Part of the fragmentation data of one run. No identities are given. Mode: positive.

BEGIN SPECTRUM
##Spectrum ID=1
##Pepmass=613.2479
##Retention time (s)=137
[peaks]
productMz=93.014; h=2
productMz=93.056; h=2
productMz=97.024; h=3
productMz=157.066; h=2
productMz=165.065; h=4
productMz=166.102; h=2
productMz=197.945; h=2
productMz=205.082; h=3
productMz=209.113; h=4
productMz=212.077; h=2
productMz=225.111; h=2
productMz=252.110; h=2
productMz=255.081; h=6
productMz=273.170; h=2
productMz=287.051; h=5
productMz=299.067; h=3
productMz=302.976; h=2
productMz=309.110; h=2
productMz=320.155; h=2
productMz=322.106; h=3
productMz=330.101; h=3
productMz=339.109; h=5
productMz=353.167; h=2
productMz=362.172; h=3
productMz=381.147; h=10
productMz=382.165; h=3
productMz=419.172; h=12
productMz=435.209; h=2
productMz=441.065; h=4
productMz=451.200; h=12
productMz=455.039; h=2
productMz=456.996; h=2
productMz=468.156; h=2
productMz=535.723; h=4
productMz=575.207; h=2
productMz=613.250; h=100
END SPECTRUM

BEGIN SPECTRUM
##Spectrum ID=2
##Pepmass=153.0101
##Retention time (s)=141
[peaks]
productMz=74.931; h=14
productMz=78.994; h=84
productMz=79.020; h=13
productMz=88.991; h=45
productMz=90.980; h=38
productMz=97.007; h=100
productMz=97.975; h=17
productMz=101.013; h=50
productMz=104.997; h=47
productMz=105.966; h=18
productMz=106.970; h=9
productMz=106.990; h=18
productMz=108.988; h=28
productMz=109.013; h=48
productMz=110.016; h=16
productMz=110.995; h=13
productMz=115.017; h=7
productMz=117.001; h=9
productMz=120.952; h=13
productMz=123.009; h=40
productMz=124.863; h=18
productMz=124.983; h=10
productMz=125.961; h=7
productMz=127.000; h=14
productMz=134.974; h=10
productMz=138.999; h=34
productMz=139.052; h=8
productMz=140.981; h=8
productMz=141.016; h=50
productMz=141.989; h=11
productMz=150.952; h=15
END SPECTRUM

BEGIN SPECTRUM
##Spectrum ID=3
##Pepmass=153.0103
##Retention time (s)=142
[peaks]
productMz=70.941; h=4
productMz=74.930; h=9
productMz=78.996; h=19
productMz=79.021; h=11
productMz=88.956; h=6
productMz=88.993; h=7
productMz=90.950; h=4
productMz=97.008; h=100
productMz=101.015; h=24
productMz=104.957; h=5
productMz=104.987; h=5
productMz=106.976; h=7
productMz=107.978; h=5
productMz=109.012; h=22
productMz=110.018; h=16
productMz=115.019; h=8
productMz=118.017; h=36
productMz=123.011; h=12
productMz=123.975; h=11
productMz=132.009; h=6
productMz=139.000; h=7
productMz=140.977; h=20
productMz=141.017; h=11
productMz=141.986; h=15
END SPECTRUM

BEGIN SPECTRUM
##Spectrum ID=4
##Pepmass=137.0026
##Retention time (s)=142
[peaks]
productMz=76.998; h=6
productMz=77.987; h=22
productMz=78.993; h=10
productMz=80.009; h=8
productMz=86.003; h=32
productMz=86.992; h=82
productMz=87.928; h=5
productMz=87.994; h=8
productMz=95.009; h=82
productMz=95.998; h=100
productMz=97.007; h=5
productMz=98.999; h=9
productMz=102.955; h=8
productMz=104.013; h=37
productMz=105.004; h=5
productMz=108.010; h=4
productMz=116.008; h=16
productMz=125.013; h=10
productMz=134.056; h=5
END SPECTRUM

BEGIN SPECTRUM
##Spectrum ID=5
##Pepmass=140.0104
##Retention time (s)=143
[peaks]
productMz=76.958; h=11
productMz=78.955; h=8
productMz=78.997; h=14
productMz=79.026; h=11
productMz=80.991; h=33
productMz=96.010; h=7
productMz=96.042; h=11
productMz=97.006; h=100
productMz=98.999; h=51
productMz=101.991; h=10
productMz=106.952; h=7
productMz=106.990; h=16
productMz=107.956; h=10
productMz=109.939; h=6
productMz=110.984; h=5
productMz=118.993; h=7
productMz=122.985; h=13
productMz=123.976; h=10
productMz=124.963; h=4
productMz=125.953; h=7
productMz=131.995; h=9
END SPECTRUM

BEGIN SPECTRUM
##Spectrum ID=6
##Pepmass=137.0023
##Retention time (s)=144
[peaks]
productMz=77.987; h=13
productMz=80.014; h=7
productMz=86.004; h=45
productMz=86.992; h=60
productMz=87.091; h=4
productMz=87.930; h=7
productMz=87.996; h=8
productMz=95.009; h=100
productMz=95.084; h=5
productMz=95.999; h=97
productMz=97.001; h=10
productMz=98.986; h=4
productMz=99.007; h=7
productMz=104.014; h=57
productMz=107.990; h=6
productMz=108.010; h=7
productMz=110.113; h=5
productMz=116.006; h=26
productMz=120.964; h=4
productMz=125.009; h=9
END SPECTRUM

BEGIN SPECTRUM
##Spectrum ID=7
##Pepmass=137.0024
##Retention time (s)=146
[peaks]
productMz=74.971; h=5
productMz=75.025; h=5
productMz=77.987; h=27
productMz=78.985; h=4
productMz=86.002; h=22
productMz=86.992; h=78
productMz=87.928; h=5
productMz=87.998; h=11
productMz=95.010; h=100
productMz=95.115; h=4
productMz=95.998; h=43
productMz=97.001; h=7
productMz=99.007; h=11
productMz=104.014; h=27
productMz=116.005; h=21
productMz=116.996; h=7
productMz=118.946; h=7
productMz=125.011; h=6
END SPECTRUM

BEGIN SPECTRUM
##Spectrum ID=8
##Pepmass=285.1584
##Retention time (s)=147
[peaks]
productMz=81.069; h=6
productMz=91.055; h=11
productMz=96.080; h=8
productMz=105.035; h=9
productMz=125.103; h=10
productMz=127.936; h=8
productMz=128.057; h=9
productMz=130.067; h=100
productMz=137.116; h=9
productMz=146.058; h=9
productMz=148.118; h=6
productMz=159.087; h=5
productMz=165.070; h=6
productMz=169.953; h=5
productMz=173.059; h=5
productMz=174.067; h=6
productMz=176.013; h=6
productMz=182.093; h=6
productMz=184.040; h=5
productMz=206.960; h=4
productMz=213.055; h=5
productMz=213.156; h=5
productMz=221.002; h=7
productMz=222.212; h=4
productMz=223.084; h=8
productMz=225.114; h=4
productMz=239.080; h=8
productMz=245.022; h=7
productMz=252.080; h=7
productMz=267.202; h=6
productMz=267.249; h=5
productMz=269.045; h=9
productMz=275.035; h=4
productMz=285.158; h=89
END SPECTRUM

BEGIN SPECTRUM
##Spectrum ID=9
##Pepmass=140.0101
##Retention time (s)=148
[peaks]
productMz=78.999; h=20
productMz=79.024; h=32
productMz=80.992; h=70
productMz=88.994; h=24
productMz=91.951; h=14
productMz=97.008; h=100
productMz=97.993; h=34
productMz=99.003; h=92
productMz=100.009; h=19
productMz=113.041; h=19
productMz=117.009; h=32
productMz=119.014; h=36
productMz=122.967; h=14
productMz=124.965; h=87
productMz=125.000; h=30
productMz=125.958; h=13
END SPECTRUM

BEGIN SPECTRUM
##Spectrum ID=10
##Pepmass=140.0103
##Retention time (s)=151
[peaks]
productMz=78.984; h=13
productMz=82.996; h=13
productMz=88.988; h=18
productMz=89.004; h=16
productMz=97.007; h=100
productMz=99.009; h=12
productMz=106.975; h=16
productMz=108.987; h=22
productMz=109.977; h=21
productMz=110.009; h=18
productMz=111.011; h=23
productMz=115.018; h=25
productMz=117.013; h=41
productMz=124.965; h=31
productMz=126.966; h=16
productMz=127.956; h=9
productMz=127.990; h=18
productMz=135.951; h=14
END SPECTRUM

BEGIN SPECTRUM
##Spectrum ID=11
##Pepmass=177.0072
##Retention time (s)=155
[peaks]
productMz=76.997; h=6
productMz=77.991; h=10
productMz=86.003; h=35
productMz=86.994; h=13
productMz=87.995; h=4
productMz=88.999; h=5
productMz=91.054; h=5
productMz=95.009; h=100
productMz=96.008; h=21
productMz=97.004; h=5
productMz=104.015; h=60
productMz=105.013; h=18
productMz=116.006; h=33
productMz=117.004; h=20
productMz=117.999; h=12
productMz=125.013; h=10
productMz=126.009; h=8
productMz=146.009; h=7
productMz=147.004; h=8
END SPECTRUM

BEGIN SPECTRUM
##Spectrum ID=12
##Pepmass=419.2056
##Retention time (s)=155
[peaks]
productMz=143.074; h=18
productMz=144.081; h=6
productMz=146.093; h=13
productMz=157.077; h=6
productMz=159.089; h=4
productMz=160.109; h=100
productMz=161.113; h=7
productMz=169.084; h=6
productMz=170.063; h=5
productMz=170.089; h=7
productMz=171.068; h=5
productMz=187.119; h=23
productMz=197.082; h=6
productMz=226.095; h=4
productMz=243.071; h=4
END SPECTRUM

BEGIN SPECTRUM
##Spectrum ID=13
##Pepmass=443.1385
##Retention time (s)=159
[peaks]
productMz=79.020; h=21
productMz=149.025; h=7
productMz=155.052; h=8
productMz=159.043; h=11
productMz=183.044; h=97
productMz=184.049; h=6
productMz=185.060; h=13
productMz=187.039; h=24
productMz=200.044; h=16
productMz=201.054; h=8
productMz=211.040; h=89
productMz=211.076; h=7
productMz=212.042; h=17
productMz=213.056; h=20
productMz=215.036; h=22
productMz=215.069; h=51
productMz=227.072; h=23
productMz=229.052; h=19
productMz=237.056; h=6
productMz=239.034; h=11
productMz=243.065; h=100
productMz=244.069; h=11
productMz=245.078; h=6
productMz=247.061; h=11
productMz=271.060; h=78
productMz=272.064; h=10
productMz=273.077; h=10
productMz=283.060; h=8
productMz=287.092; h=8
productMz=289.074; h=28
productMz=303.087; h=78
productMz=304.091; h=16
productMz=305.103; h=9
productMz=315.084; h=10
productMz=321.097; h=18
productMz=365.123; h=8
END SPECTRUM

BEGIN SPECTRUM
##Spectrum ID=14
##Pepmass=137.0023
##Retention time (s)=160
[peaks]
productMz=77.988; h=35
productMz=86.003; h=40
productMz=86.992; h=75
productMz=87.121; h=5
productMz=87.925; h=6
productMz=88.000; h=5
productMz=95.008; h=100
productMz=95.998; h=73
productMz=96.998; h=8
productMz=99.005; h=5
productMz=104.013; h=69
productMz=106.997; h=6
productMz=116.006; h=24
productMz=120.963; h=5
productMz=125.010; h=8
END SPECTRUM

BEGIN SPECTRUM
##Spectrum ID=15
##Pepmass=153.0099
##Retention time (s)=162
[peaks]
productMz=74.929; h=7
productMz=78.988; h=8
productMz=88.988; h=7
productMz=90.983; h=6
productMz=92.996; h=6
productMz=97.008; h=100
productMz=99.013; h=7
productMz=101.016; h=10
productMz=104.958; h=8
productMz=104.994; h=5
productMz=106.001; h=11
productMz=108.987; h=9
productMz=109.034; h=4
productMz=110.017; h=5
productMz=118.014; h=8
productMz=118.978; h=6
productMz=122.935; h=7
productMz=123.925; h=10
productMz=126.996; h=6
productMz=136.035; h=7
productMz=139.009; h=7
productMz=140.012; h=7
productMz=140.978; h=24
productMz=141.016; h=31
productMz=141.986; h=12
productMz=150.963; h=15
END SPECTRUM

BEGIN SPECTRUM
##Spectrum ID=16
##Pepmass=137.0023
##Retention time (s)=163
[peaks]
productMz=74.011; h=8
productMz=77.000; h=10
productMz=77.986; h=48
productMz=78.995; h=5
productMz=80.038; h=11
productMz=86.005; h=8
productMz=86.992; h=66
productMz=87.999; h=7
productMz=90.075; h=11
productMz=95.009; h=100
productMz=95.998; h=67
productMz=96.075; h=5
productMz=104.014; h=35
productMz=107.994; h=8
productMz=116.007; h=38
productMz=118.947; h=6
productMz=118.993; h=7
END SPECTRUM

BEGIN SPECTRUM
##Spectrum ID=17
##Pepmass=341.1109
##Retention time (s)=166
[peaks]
productMz=79.019; h=95
productMz=91.050; h=30
productMz=115.006; h=15
productMz=116.985; h=100
productMz=134.979; h=43
productMz=135.000; h=28
productMz=143.008; h=14
productMz=144.034; h=16
productMz=152.992; h=61
productMz=159.075; h=16
productMz=162.046; h=16
productMz=163.039; h=19
productMz=171.041; h=20
productMz=179.060; h=21
productMz=179.087; h=15
productMz=187.147; h=18
productMz=194.998; h=17
productMz=196.088; h=22
productMz=213.011; h=29
productMz=215.060; h=15
productMz=221.074; h=16
productMz=227.089; h=25
productMz=233.093; h=15
productMz=239.106; h=14
productMz=249.110; h=14
productMz=272.079; h=17
productMz=273.111; h=19
productMz=289.111; h=24
productMz=295.139; h=20
productMz=305.146; h=18
productMz=325.155; h=26
productMz=329.116; h=14
productMz=331.159; h=35
productMz=337.169; h=16
END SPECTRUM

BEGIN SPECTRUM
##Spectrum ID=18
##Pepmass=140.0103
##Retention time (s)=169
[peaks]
productMz=78.997; h=51
productMz=80.991; h=35
productMz=86.991; h=18
productMz=92.988; h=15
productMz=97.008; h=39
productMz=99.002; h=100
productMz=101.994; h=8
productMz=106.978; h=14
productMz=107.009; h=17
productMz=107.968; h=16
productMz=108.971; h=16
productMz=120.953; h=12
productMz=125.963; h=13
END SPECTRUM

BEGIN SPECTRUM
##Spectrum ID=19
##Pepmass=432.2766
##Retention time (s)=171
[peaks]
productMz=121.062; h=21
productMz=122.076; h=17
productMz=129.069; h=27
productMz=133.099; h=36
productMz=135.080; h=25
productMz=145.065; h=19
productMz=145.102; h=32
productMz=157.109; h=22
productMz=159.084; h=17
productMz=175.075; h=18
productMz=187.113; h=20
productMz=195.118; h=17
productMz=196.121; h=17
productMz=197.133; h=19
productMz=203.074; h=19
productMz=206.116; h=19
productMz=209.130; h=23
productMz=211.113; h=20
productMz=239.117; h=32
productMz=254.127; h=21
productMz=265.122; h=19
productMz=269.173; h=18
productMz=274.191; h=18
productMz=283.137; h=21
productMz=286.181; h=17
productMz=304.192; h=19
productMz=324.193; h=18
productMz=368.221; h=26
productMz=378.025; h=17
productMz=378.202; h=21
productMz=378.237; h=27
productMz=396.220; h=100
productMz=398.232; h=19
productMz=414.231; h=37
productMz=414.258; h=48
productMz=415.265; h=20
END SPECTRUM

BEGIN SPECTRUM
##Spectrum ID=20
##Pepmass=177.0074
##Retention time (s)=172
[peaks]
productMz=77.000; h=6
productMz=79.019; h=5
productMz=86.003; h=65
productMz=86.995; h=42
productMz=87.996; h=12
productMz=91.053; h=6
productMz=95.009; h=100
productMz=96.005; h=47
productMz=97.006; h=21
productMz=104.014; h=82
productMz=105.013; h=27
productMz=108.996; h=6
productMz=116.006; h=44
productMz=117.001; h=29
productMz=118.000; h=13
productMz=125.011; h=13
productMz=126.010; h=17
productMz=146.008; h=8
productMz=147.007; h=14
END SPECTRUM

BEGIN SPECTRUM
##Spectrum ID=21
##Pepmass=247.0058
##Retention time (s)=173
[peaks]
productMz=86.996; h=5
productMz=90.902; h=11
productMz=91.053; h=9
productMz=105.916; h=6
productMz=108.915; h=18
productMz=109.958; h=4
productMz=115.058; h=9
productMz=118.065; h=8
productMz=119.140; h=7
productMz=125.000; h=30
productMz=125.973; h=15
productMz=129.070; h=7
productMz=130.047; h=7
productMz=131.077; h=5
productMz=139.014; h=6
productMz=140.997; h=31
productMz=143.012; h=48
productMz=143.070; h=7
productMz=143.964; h=5
productMz=143.983; h=27
productMz=144.015; h=5
productMz=144.079; h=17
productMz=147.116; h=5
productMz=153.892; h=24
productMz=154.050; h=6
productMz=158.983; h=7
productMz=159.008; h=100
productMz=160.014; h=5
productMz=168.917; h=55
productMz=168.990; h=29
productMz=171.905; h=57
productMz=171.974; h=7
productMz=186.929; h=59
productMz=187.000; h=42
productMz=189.913; h=13
productMz=204.938; h=7
END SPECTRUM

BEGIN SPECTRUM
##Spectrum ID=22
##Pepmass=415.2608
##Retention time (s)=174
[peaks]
productMz=81.068; h=9
productMz=85.028; h=10
productMz=91.054; h=10
productMz=96.044; h=10
productMz=119.085; h=17
productMz=131.087; h=13
productMz=133.103; h=20
productMz=143.086; h=20
productMz=145.104; h=13
productMz=147.116; h=10
productMz=159.119; h=10
productMz=166.087; h=30
productMz=171.117; h=13
productMz=173.134; h=17
productMz=188.109; h=11
productMz=190.165; h=37
productMz=194.104; h=10
productMz=195.113; h=9
productMz=199.112; h=16
productMz=199.151; h=11
productMz=207.119; h=15
productMz=208.093; h=12
productMz=209.133; h=13
productMz=218.149; h=15
productMz=220.168; h=17
productMz=231.162; h=9
productMz=251.154; h=13
productMz=312.233; h=10
productMz=338.244; h=15
productMz=364.232; h=16
productMz=365.228; h=11
productMz=379.241; h=16
productMz=383.240; h=13
productMz=397.249; h=12
productMz=398.226; h=11
productMz=415.265; h=100
END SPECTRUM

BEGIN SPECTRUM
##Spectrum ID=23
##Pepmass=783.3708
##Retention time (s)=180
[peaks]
productMz=379.666; h=32
productMz=380.167; h=15
productMz=392.673; h=10
productMz=393.175; h=5
productMz=401.679; h=100
productMz=402.180; h=40
productMz=402.680; h=7
productMz=423.201; h=5
productMz=714.365; h=8
productMz=742.357; h=18
productMz=758.389; h=7
productMz=765.406; h=16
productMz=766.408; h=4
productMz=768.366; h=5
productMz=783.377; h=20
END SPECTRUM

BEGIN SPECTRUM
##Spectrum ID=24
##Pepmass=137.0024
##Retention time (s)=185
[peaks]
productMz=74.006; h=7
productMz=76.998; h=9
productMz=77.986; h=27
productMz=86.004; h=35
productMz=86.992; h=100
productMz=88.000; h=12
productMz=95.009; h=84
productMz=95.998; h=70
productMz=97.009; h=5
productMz=103.992; h=4
productMz=104.015; h=53
productMz=107.000; h=7
productMz=115.987; h=6
productMz=116.011; h=6
productMz=125.009; h=8
END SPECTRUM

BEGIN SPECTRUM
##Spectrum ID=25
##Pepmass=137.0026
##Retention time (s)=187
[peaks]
productMz=77.002; h=7
productMz=77.956; h=5
productMz=77.988; h=18
productMz=86.003; h=27
productMz=86.993; h=65
productMz=87.926; h=5
productMz=95.008; h=100
productMz=95.999; h=63
productMz=97.005; h=6
productMz=99.005; h=5
productMz=104.014; h=54
productMz=105.010; h=7
productMz=107.987; h=6
productMz=116.006; h=29
productMz=120.964; h=4
productMz=122.967; h=4
productMz=125.010; h=7
END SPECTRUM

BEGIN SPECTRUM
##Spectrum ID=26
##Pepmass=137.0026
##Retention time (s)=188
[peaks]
productMz=74.011; h=8
productMz=76.999; h=5
productMz=77.988; h=29
productMz=78.996; h=5
productMz=86.001; h=28
productMz=86.993; h=81
productMz=95.009; h=89
productMz=95.999; h=100
productMz=96.966; h=6
productMz=99.006; h=5
productMz=99.114; h=4
productMz=100.989; h=5
productMz=104.014; h=49
productMz=109.980; h=6
productMz=116.005; h=22
productMz=120.962; h=5
END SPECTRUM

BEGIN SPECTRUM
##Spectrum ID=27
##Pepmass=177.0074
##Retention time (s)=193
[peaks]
productMz=77.000; h=7
productMz=77.992; h=6
productMz=86.004; h=21
productMz=86.994; h=11
productMz=87.996; h=5
productMz=95.009; h=100
productMz=96.006; h=28
productMz=97.003; h=15
productMz=104.014; h=55
productMz=105.013; h=13
productMz=106.999; h=4
productMz=110.984; h=6
productMz=116.006; h=12
productMz=117.004; h=16
productMz=118.001; h=6
productMz=125.009; h=6
productMz=126.007; h=7
productMz=146.008; h=7
productMz=147.009; h=9
END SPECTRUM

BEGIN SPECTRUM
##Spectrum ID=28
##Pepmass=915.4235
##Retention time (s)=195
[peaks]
productMz=184.073; h=4
productMz=194.108; h=4
productMz=199.105; h=6
productMz=201.130; h=5
productMz=216.104; h=4
productMz=226.123; h=9
productMz=227.128; h=7
productMz=240.143; h=7
productMz=252.138; h=7
productMz=255.125; h=5
productMz=266.154; h=14
productMz=268.130; h=14
productMz=268.174; h=5
productMz=269.136; h=5
productMz=292.135; h=4
productMz=318.185; h=9
productMz=336.193; h=21
productMz=346.180; h=12
productMz=364.192; h=100
productMz=365.193; h=18
productMz=366.198; h=8
productMz=374.170; h=4
productMz=382.202; h=87
productMz=383.202; h=16
productMz=403.102; h=4
productMz=404.179; h=7
productMz=458.230; h=8
END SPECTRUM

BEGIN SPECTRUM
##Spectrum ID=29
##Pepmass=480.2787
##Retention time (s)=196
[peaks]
productMz=96.045; h=9
productMz=105.071; h=9
productMz=133.019; h=5
productMz=138.093; h=9
productMz=145.103; h=9
productMz=157.103; h=6
productMz=158.107; h=7
productMz=161.135; h=5
productMz=164.105; h=6
productMz=166.085; h=40
productMz=166.122; h=4
productMz=171.124; h=6
productMz=173.092; h=6
productMz=189.122; h=4
productMz=197.091; h=5
productMz=213.123; h=6
productMz=220.170; h=5
productMz=245.154; h=6
productMz=253.157; h=7
productMz=270.187; h=6
productMz=284.200; h=10
productMz=295.122; h=5
productMz=308.207; h=5
productMz=312.239; h=5
productMz=324.233; h=8
productMz=342.208; h=5
productMz=342.250; h=9
productMz=366.240; h=11
productMz=384.255; h=100
productMz=385.260; h=19
productMz=386.173; h=8
productMz=402.266; h=92
productMz=403.270; h=9
productMz=404.184; h=68
productMz=405.186; h=18
productMz=421.245; h=6
END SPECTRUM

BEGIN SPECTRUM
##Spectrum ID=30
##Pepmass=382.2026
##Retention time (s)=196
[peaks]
productMz=91.055; h=16
productMz=95.086; h=18
productMz=105.069; h=37
productMz=143.084; h=37
productMz=145.059; h=21
productMz=147.047; h=13
productMz=152.053; h=13
productMz=152.988; h=14
productMz=155.075; h=31
productMz=157.115; h=19
productMz=158.924; h=13
productMz=166.087; h=14
productMz=169.105; h=13
productMz=173.096; h=13
productMz=175.081; h=19
productMz=184.079; h=40
productMz=192.088; h=20
productMz=200.107; h=32
productMz=218.127; h=24
productMz=223.109; h=14
productMz=227.132; h=15
productMz=230.065; h=14
productMz=236.130; h=14
productMz=238.141; h=17
productMz=245.076; h=13
productMz=255.134; h=21
productMz=264.137; h=27
productMz=274.066; h=13
productMz=275.157; h=14
productMz=301.099; h=16
productMz=317.145; h=16
productMz=336.184; h=14
productMz=342.666; h=14
productMz=364.191; h=100
productMz=365.194; h=19
productMz=382.202; h=13
END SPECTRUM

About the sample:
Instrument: Maxis II HD Bruker q-TOF
Study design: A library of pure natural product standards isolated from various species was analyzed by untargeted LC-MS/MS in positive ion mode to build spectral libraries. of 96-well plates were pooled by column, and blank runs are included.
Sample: run type: standard
Project: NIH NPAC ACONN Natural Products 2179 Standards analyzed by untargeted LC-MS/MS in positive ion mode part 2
